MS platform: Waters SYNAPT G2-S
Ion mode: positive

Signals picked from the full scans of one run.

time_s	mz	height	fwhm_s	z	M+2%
363	1112.187	2.6e4	7	-	-
364	1166.185	4.9e4	7	-	-
364	1112.492	4.9e4	7	-	-
365	1112.248	5.1e4	8	-	-
365	1112.126	3.8e4	6	-	-
365	1050.799	3.0e4	9	-	-
365	1166.086	1.7e4	10	-	-
366	1162.861	2.0e4	7	-	-
366	1040.107	1.9e4	7	-	-
367	1050.581	4.1e4	8	-	-
367	1170.139	2.0e4	6	-	-
368	1181.964	4.4e4	4	-	-
369	1169.392	2.0e4	8	-	-
371	1112.431	3.0e4	6	-	-
371	1039.556	2.8e4	7	-	-
371	1169.072	7.4e3	9	-	-
374	1100.531	1.1e4	10	-	-
375	1170.269	3.4e4	12	-	-
375	1166.320	1.7e4	4	-	-
375	1101.663	9.0e3	11	-	-
376	218.154	3.7e4	3	-	-
377	1100.600	1.8e4	15	-	-
377	1040.292	1.6e4	6	-	-
377	1040.573	1.2e4	7	-	-
377	1040.186	6.7e3	5	-	-
378	1112.369	2.3e4	9	-	-
380	1170.025	2.8e4	5	-	-
380	1170.569	1.7e4	3	-	-
381	985.590	1.7e4	8	-	-
381	1040.127	1.4e4	6	-	-
382	1166.314	2.6e4	8	-	-
382	1169.512	1.1e4	12	-	-
382	1039.564	7.8e3	4	-	-
382	1168.938	6.4e3	7	-	-
383	1181.649	1.4e4	8	-	-
383	237.148	6.4e3	5	-	-
385	1166.028	1.5e4	5	-	-
385	1170.331	1.4e4	9	2	-
385	1166.262	1.3e4	9	-	-
385	1170.520	1.2e4	9	-	-
